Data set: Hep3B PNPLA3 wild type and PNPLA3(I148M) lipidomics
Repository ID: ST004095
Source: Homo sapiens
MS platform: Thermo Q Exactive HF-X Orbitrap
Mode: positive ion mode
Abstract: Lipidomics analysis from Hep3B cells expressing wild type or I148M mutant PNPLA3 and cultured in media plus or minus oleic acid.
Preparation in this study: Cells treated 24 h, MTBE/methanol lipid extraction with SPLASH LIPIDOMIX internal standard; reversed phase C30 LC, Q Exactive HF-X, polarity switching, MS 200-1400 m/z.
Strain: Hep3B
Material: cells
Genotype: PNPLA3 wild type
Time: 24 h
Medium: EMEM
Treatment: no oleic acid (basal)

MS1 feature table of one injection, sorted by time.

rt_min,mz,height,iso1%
17.28,698.6083,9.1e5,-
17.29,844.6790,5.5e6,52
17.29,870.6943,3.3e6,55
17.29,878.6610,2.1e6,57
17.29,246.1012,1.3e6,-
17.29,847.6777,1.2e6,-
17.29,1025.9327,8.6e5,-
17.29,234.0972,8.1e5,-
17.29,918.6925,6.9e5,-
17.31,1011.9172,4.9e6,78
17.31,984.9055,4.9e6,89
17.31,989.8615,3.8e6,61
17.31,776.6528,1.9e6,56
17.31,1026.9461,1.2e6,-
17.31,703.5674,1.2e6,48
17.31,815.7713,1.0e6,-
17.31,816.7938,6.1e5,-
17.32,947.9113,5.5e6,65
17.32,369.3515,1.8e6,29
17.32,874.6561,8.0e5,43
17.32,696.5931,5.6e5,61
17.32,991.9499,5.2e5,63
17.34,802.6317,4.1e6,46
17.34,846.6758,2.0e6,-
17.34,668.6545,1.1e6,50
17.34,725.6159,9.1e5,-
17.34,701.5486,8.0e5,-
17.34,899.6520,5.4e5,-
17.35,852.6845,3.2e6,51
17.35,620.6315,2.5e6,38
17.35,1164.8333,1.5e6,62
17.35,905.6705,7.8e5,64
17.35,797.6902,7.2e5,44
17.35,921.7142,6.2e5,41
17.35,973.6587,5.7e5,53
17.39,680.6666,2.8e6,-
17.39,920.7088,1.0e6,-
17.39,808.9344,7.8e5,-
17.39,822.5514,7.6e5,-
17.41,1128.3152,1.7e6,107
17.41,828.6467,1.7e6,52
17.41,674.5841,1.2e6,57
17.41,624.6281,6.4e5,49
17.41,878.6995,5.6e5,-
17.45,1283.1578,6.9e6,98
17.45,1310.1680,2.2e6,95
17.45,1288.1126,1.9e6,94
17.45,668.6172,1.7e6,-
17.45,818.6628,1.6e6,51
17.45,673.5742,1.2e6,-
17.45,1325.1950,7.1e5,89
17.45,694.6340,7.0e5,51
17.45,1324.1838,5.1e5,-
17.47,269.2263,5.9e6,22
17.47,1246.1623,2.5e6,91
17.47,684.6118,1.4e6,-
17.47,600.6080,1.3e6,44
17.47,640.6014,7.7e5,52
17.50,383.3308,5.8e5,-
17.51,826.7134,1.1e6,-
17.51,995.9112,7.1e5,74
17.54,634.6498,4.1e6,54
17.54,656.6319,9.9e5,47
17.54,678.6884,6.6e5,29
17.56,607.5663,5.2e5,38
17.57,647.5587,1.8e6,44
17.57,642.6033,9.7e5,47
17.59,662.6446,1.8e6,-
17.59,644.6345,1.1e6,61
17.60,854.6597,1.5e6,49
17.65,676.6605,3.5e6,50
17.65,698.6426,3.0e6,54
17.65,658.6495,2.5e6,46
17.65,720.6978,7.2e5,46
17.66,822.6736,2.2e6,57
17.66,894.6941,1.5e6,-
17.68,608.6341,6.1e6,44
17.68,630.6162,1.3e6,42
17.68,652.6742,7.5e5,-
17.73,638.6463,9.8e5,45
17.73,895.6971,8.3e5,-
17.74,761.6976,5.6e5,-
17.76,1030.8047,7.9e5,-
17.83,656.6283,1.8e6,52
17.83,577.5186,6.1e5,51
17.85,1300.2819,3.3e6,87
17.85,678.6871,1.6e6,43
17.85,1202.3341,1.4e6,99
17.85,264.2683,1.3e6,-
17.85,708.6976,1.1e6,-
17.85,1306.2747,8.7e5,89
17.85,383.3305,8.4e5,-
17.85,696.5923,6.1e5,64
17.85,645.8209,5.8e5,-
17.85,655.5218,5.6e5,-
17.87,1322.2639,5.9e6,89
17.87,688.6005,3.9e6,41
17.87,614.6233,3.2e6,50
17.87,709.7195,1.0e6,53
17.87,656.6541,6.2e5,-
